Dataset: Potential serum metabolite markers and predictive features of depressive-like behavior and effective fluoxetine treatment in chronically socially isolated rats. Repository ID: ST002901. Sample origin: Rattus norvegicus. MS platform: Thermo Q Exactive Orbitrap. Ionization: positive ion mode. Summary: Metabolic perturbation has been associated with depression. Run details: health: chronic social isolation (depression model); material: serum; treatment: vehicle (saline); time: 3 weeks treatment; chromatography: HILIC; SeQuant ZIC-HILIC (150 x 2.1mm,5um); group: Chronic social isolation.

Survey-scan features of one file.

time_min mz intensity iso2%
2.15 114.010 2.2e5 -
2.15 224.115 2.0e5 -
2.15 179.071 1.8e5 -
2.15 101.037 1.8e5 -
2.15 223.991 1.6e5 -
2.15 149.015 1.3e5 -
2.15 143.073 1.1e5 -
2.15 170.096 9.0e4 -
2.15 67.054 8.9e4 -
2.15 163.025 8.0e4 -
2.15 180.038 7.9e4 -
2.15 83.080 6.9e4 -
2.15 82.042 6.4e4 -
2.21 225.081 1.6e6 -
2.21 226.068 1.1e6 -
2.21 224.098 9.9e5 -
2.21 447.158 6.8e5 53
2.21 227.078 5.4e5 -
2.21 224.108 5.0e5 -
2.21 207.065 4.9e5 -
2.21 170.081 4.2e5 -
2.21 172.088 3.8e5 -
2.21 143.007 3.8e5 -
2.21 224.055 3.1e5 -
2.21 223.995 3.0e5 -
2.21 182.036 2.8e5 -
2.21 84.081 2.3e5 -
2.21 179.070 1.7e5 -
2.21 127.053 1.6e5 -
2.21 167.038 1.4e5 -
2.21 137.014 1.4e5 -
2.21 184.033 9.4e4 -
2.21 542.823 8.8e4 -
2.21 65.038 5.0e4 -
2.26 84.057 6.7e5 -
2.26 101.071 1.8e5 -
2.26 226.116 8.1e4 -
2.32 226.143 1.1e5 -
2.37 151.096 3.8e4 -
2.37 350.268 3.4e4 -
2.37 75.100 2.3e4 -
2.43 104.107 1.4e6 -
2.43 144.982 1.2e6 -
2.43 146.980 5.5e5 -
2.43 108.068 3.9e5 -
2.43 440.193 3.3e5 -
2.43 231.133 2.5e5 -
2.43 125.071 1.6e5 -
2.43 282.119 1.1e5 -
2.43 343.339 9.5e4 -
2.43 309.099 7.5e4 -
2.43 181.079 5.6e4 -
2.43 254.080 5.5e4 -
2.43 194.117 5.4e4 -
2.43 172.096 4.2e4 -
2.43 368.124 3.4e4 -
2.43 322.131 3.4e4 -
2.43 285.334 2.4e4 -
2.48 386.135 6.1e5 -
2.48 146.081 5.4e5 -
2.48 88.039 4.8e5 -
2.48 217.118 4.7e5 -
2.48 110.060 2.6e5 -
2.48 261.144 2.3e5 -
2.48 195.076 1.3e5 -
2.48 510.269 1.3e5 -
2.48 223.144 1.1e5 -
2.48 83.068 8.6e4 -
2.48 117.074 6.6e4 -
2.48 147.091 6.5e4 -
2.48 112.075 5.9e4 -
2.48 209.091 5.2e4 -
2.48 393.252 4.2e4 -
2.48 176.037 4.2e4 -
2.48 876.555 3.3e4 -
2.48 199.180 2.7e4 -
2.48 149.071 2.5e4 -
2.48 200.091 2.4e4 -
2.53 150.057 4.5e5 -
2.53 198.076 2.5e5 -
2.53 281.149 2.0e5 -
2.53 202.107 9.8e4 -
2.53 482.328 6.4e4 -
2.53 182.985 4.5e4 -
2.53 166.086 4.4e4 -
2.53 184.096 3.3e4 -
2.53 168.102 3.0e4 -
2.59 307.074 2.4e5 -
2.59 161.092 2.1e5 -
2.59 140.070 1.7e5 -
2.59 264.143 1.6e5 -
2.59 267.097 1.6e5 -
2.59 168.076 1.5e5 -
2.59 112.050 1.2e5 -
2.59 608.383 1.2e5 -
2.59 250.146 1.1e5 -
2.59 498.287 7.7e4 -
2.59 250.128 7.6e4 -
2.59 627.533 7.6e4 -
2.59 235.089 6.5e4 -
2.59 126.066 6.3e4 -
2.59 244.117 5.4e4 -
2.59 301.215 5.3e4 -
2.59 267.171 4.8e4 -
2.59 126.055 4.7e4 -
2.59 186.076 4.5e4 -
2.59 216.123 4.0e4 -
2.59 246.133 4.0e4 -
2.59 141.113 3.9e4 -
2.59 215.102 3.8e4 -
2.59 100.039 3.8e4 -
2.59 278.159 3.5e4 -
2.59 249.115 3.4e4 -
2.59 151.075 3.2e4 -
2.59 128.107 3.0e4 -
2.59 278.093 2.9e4 -
2.59 209.138 2.2e4 -
2.65 331.986 1.6e5 -
2.65 113.034 1.5e5 -
2.65 206.102 1.4e5 -
2.65 626.461 8.6e4 -
2.65 278.123 5.5e4 -
2.65 183.076 4.5e4 -
2.65 239.130 4.4e4 -
2.65 430.375 4.0e4 -
2.65 204.123 3.8e4 -
2.65 328.320 3.1e4 -
2.65 249.105 2.7e4 -
2.70 170.081 1.5e6 -
2.70 373.134 7.0e5 -
2.70 132.047 6.5e5 -
2.70 108.048 4.3e5 -
2.70 90.037 3.6e5 -
2.70 375.130 2.5e5 -
2.70 127.039 2.4e5 -
2.70 120.081 1.0e5 -
2.70 203.117 9.2e4 -
2.70 405.371 8.8e4 -
2.70 424.112 5.7e4 -
2.70 398.099 5.2e4 -
2.70 265.110 4.6e4 -
2.70 97.039 3.7e4 -
2.70 217.097 2.8e4 -
2.70 227.102 2.7e4 -
2.70 304.157 2.5e4 -
2.70 68.049 2.3e4 -
2.76 132.102 8.7e5 -
2.76 172.040 3.4e5 -
2.76 598.430 2.4e5 -
2.76 210.148 1.6e5 -
2.76 87.055 1.5e5 -
2.76 83.064 1.3e5 -
2.76 384.120 7.8e4 -
2.76 255.112 7.3e4 -
2.76 368.351 5.9e4 -
2.76 180.102 5.8e4 -
2.76 209.128 4.9e4 -
2.76 143.081 3.1e4 -
2.76 700.327 2.6e4 -
2.76 129.138 2.6e4 -
2.81 139.050 1.5e6 -
2.81 251.084 1.0e6 -
2.81 116.070 7.0e5 -
2.81 245.095 4.1e5 -
2.81 144.065 2.9e5 -
2.81 255.133 2.6e5 -
2.81 226.128 2.3e5 -
2.81 181.097 2.2e5 -
2.81 204.086 1.7e5 -
2.81 123.085 1.7e5 -
2.81 173.085 1.7e5 -
2.81 242.075 1.6e5 -
2.81 301.175 1.6e5 -
2.81 228.195 1.5e5 -
2.81 174.076 1.4e5 -
2.81 147.055 1.4e5 -
2.81 124.075 1.4e5 -
2.81 176.091 1.2e5 -
2.81 152.070 1.2e5 -
2.81 241.081 9.5e4 -
2.81 229.118 7.8e4 -
2.81 220.118 7.7e4 -
2.81 247.128 7.5e4 -
2.81 182.081 7.1e4 -
2.81 128.070 6.8e4 -
2.81 188.091 6.6e4 -
2.81 236.058 5.8e4 -
2.81 384.346 5.4e4 -
2.81 123.080 4.9e4 -
2.81 119.089 4.6e4 -
2.81 106.052 4.4e4 -
2.81 138.091 4.3e4 -
2.81 209.117 4.2e4 -
2.81 111.055 4.2e4 -
2.81 188.070 3.4e4 -
2.81 60.081 3.3e4 -
2.81 102.055 3.2e4 -
2.81 124.100 3.0e4 -
2.81 86.023 2.7e4 -
2.81 123.117 2.6e4 -
2.87 414.130 4.3e5 -
2.87 146.060 4.2e5 -
2.87 83.064 2.5e5 -
2.87 208.096 1.5e5 -
2.87 416.126 1.3e5 -
2.87 83.056 1.3e5 -
2.87 362.180 1.2e5 -
2.87 154.086 1.1e5 -
2.87 168.065 9.8e4 -
2.87 234.079 6.3e4 -
2.87 142.086 5.9e4 -
2.87 120.065 5.2e4 -
2.87 212.091 4.6e4 -
2.87 216.086 3.1e4 -
2.92 466.315 1.3e6 -
2.92 166.049 7.6e5 -
2.92 483.342 7.6e5 -
2.92 213.123 5.5e5 -
2.92 175.107 2.9e5 -
2.92 148.075 2.9e5 -
2.92 148.039 2.3e5 -
2.92 170.117 2.1e5 -
2.92 207.076 1.9e5 -
2.92 199.107 1.8e5 -
2.92 70.065 1.2e5 -
2.92 157.097 1.0e5 -
2.92 558.312 6.9e4 -
2.97 120.065 4.6e5 -
2.97 171.076 3.7e5 -
2.97 116.053 3.7e5 -
2.97 163.057 3.6e5 -
2.97 84.044 2.4e5 -
2.97 119.056 1.1e5 -
3.03 454.209 1.2e6 -
3.03 237.105 6.6e5 -
3.08 554.153 8.7e5 -
3.08 154.077 6.3e5 -
3.08 101.037 1.9e5 -
3.08 89.038 1.3e5 -
3.14 129.069 1.0e6 -
3.14 116.061 7.3e5 -
3.14 238.060 5.1e5 -
3.14 237.091 3.3e5 -
3.14 137.014 2.9e5 -
3.14 172.088 2.7e5 -
3.14 416.110 2.2e5 -
3.14 179.025 1.6e5 -
3.19 151.030 1.7e6 20
3.19 239.089 1.4e6 -
3.19 140.026 1.0e6 -
3.19 141.010 1.0e6 -
3.19 166.049 5.7e5 -
3.19 143.085 5.4e5 -
3.19 125.010 4.7e5 -
3.19 207.047 3.5e5 -
3.19 130.073 3.2e5 -
3.19 149.014 3.2e5 -
3.19 144.056 3.0e5 -
3.19 278.174 2.9e5 -
3.19 142.023 2.7e5 -
3.19 185.120 2.6e5 -
3.19 127.053 2.4e5 -
3.19 192.057 2.2e5 -
3.19 115.049 2.0e5 -
3.19 138.009 1.8e5 -
3.19 83.051 1.2e5 -
3.24 115.054 1.4e6 -
3.24 60.023 1.3e6 -
3.24 153.069 1.1e6 -
3.24 168.080 9.1e5 -
3.24 154.077 8.4e5 -
3.24 475.190 7.6e5 75
3.24 725.204 6.5e5 -
3.24 83.058 6.2e5 -
3.24 248.083 5.8e5 -
3.24 138.994 4.7e5 -
3.24 130.077 4.7e5 -
3.24 144.093 4.4e5 -
3.24 118.065 3.6e5 -
3.24 143.007 3.3e5 -
3.24 141.069 2.6e5 -
3.24 91.950 2.1e5 -
3.24 156.080 2.1e5 -
3.24 60.274 2.1e5 -
3.24 144.089 2.0e5 -
3.24 77.037 1.7e5 -
3.24 191.062 1.5e5 -
3.24 116.007 1.5e5 -
3.24 67.054 1.5e5 -
3.30 238.119 1.6e6 -
3.30 587.172 8.2e5 -
3.30 60.045 6.0e5 -
3.30 238.068 5.3e5 -
3.30 719.193 5.2e5 -
3.30 177.046 5.2e5 -
3.30 589.169 4.9e5 -
3.30 720.195 4.2e5 -
3.30 238.158 3.0e5 -
3.30 182.036 2.9e5 -
3.30 114.010 2.7e5 -
3.30 167.039 1.9e5 -
3.30 495.652 1.4e5 -
3.35 264.053 1.1e6 -
3.35 342.335 4.7e5 -
3.40 242.075 1.3e6 -
3.40 640.440 5.5e5 -
3.40 375.209 3.6e5 -
3.40 152.070 3.2e5 -
3.40 280.047 3.0e5 -
3.40 148.075 1.8e5 -
3.40 102.091 1.1e5 -
3.45 227.102 3.9e5 -
3.45 170.117 3.4e5 -
3.45 120.065 2.3e5 -
3.45 250.458 2.1e5 -
3.45 773.525 1.7e5 -
3.45 184.060 1.6e5 -
3.45 777.519 1.5e5 -
3.45 403.240 1.4e5 -
3.45 186.076 5.9e4 -
3.45 139.119 5.3e4 -
3.51 350.268 1.4e5 -
3.51 488.062 1.4e5 -
3.51 404.127 9.2e4 -
3.56 103.063 1.1e6 -
3.56 284.330 7.1e5 -
3.56 219.174 5.5e5 -
3.56 390.335 1.7e5 -
3.56 79.050 1.2e5 -
3.56 144.101 7.5e4 -
3.61 363.209 9.2e5 -
3.61 169.042 9.2e5 -
3.61 225.081 6.6e5 -
3.61 141.010 5.8e5 -
3.61 138.994 4.1e5 -
3.61 248.083 3.3e5 -
3.61 325.226 3.1e5 -
3.61 91.054 2.6e5 -
3.61 402.130 2.2e5 -
3.61 242.283 1.6e5 -
3.67 121.028 1.3e6 -
3.67 196.060 6.3e5 -
3.67 253.048 5.4e5 -
3.67 139.050 3.3e5 -
3.72 151.061 7.6e5 -
3.72 74.096 5.1e5 -
3.72 294.063 4.6e5 -
3.72 144.065 4.1e5 -
3.72 244.190 3.8e5 -
3.72 366.335 2.8e5 -
3.72 283.103 2.7e5 -
3.72 389.224 2.0e5 -
3.72 194.117 9.6e4 -
3.72 153.066 9.6e4 -
3.78 77.037 1.5e5 -
3.88 221.128 1.4e6 -
3.88 152.049 1.3e6 -
3.88 221.076 1.1e6 -
3.88 221.147 1.1e6 -
3.88 256.090 5.5e5 -
3.88 191.063 4.7e5 -
3.88 205.078 4.6e5 -
3.88 120.080 4.3e5 -
3.88 118.065 3.4e5 -
3.88 269.095 2.7e5 -
3.88 122.096 2.2e5 -
3.88 149.071 2.0e5 -
3.88 106.063 1.8e5 -
3.88 121.088 1.7e5 -
3.88 162.055 1.3e5 -
3.88 131.016 1.0e5 -
3.88 102.037 8.2e4 -
3.94 147.091 1.2e6 -
3.94 83.058 6.7e5 -
3.94 154.061 6.6e5 -
3.94 257.112 6.5e5 -
3.94 224.103 6.4e5 -
3.94 105.069 5.6e5 -
3.94 220.103 5.6e5 -
3.94 103.053 4.9e5 -
3.94 225.106 3.6e5 -
3.94 67.042 2.7e5 -
3.94 90.036 1.8e5 -
3.94 83.051 1.4e5 -
3.94 554.324 1.3e5 -
3.99 115.050 1.7e6 -
3.99 90.055 1.0e6 -
3.99 112.050 7.7e5 -
3.99 64.016 3.8e5 -
3.99 101.071 1.4e5 -
4.05 115.053 5.4e5 -
4.05 238.060 5.3e5 -
4.05 83.068 1.1e5 -
4.10 152.026 1.7e6 -
4.10 165.010 1.6e6 35
4.10 189.046 1.6e6 30
4.10 241.093 1.3e6 -
4.10 165.046 1.3e6 -
4.10 128.062 1.2e6 18
4.10 151.031 9.7e5 -
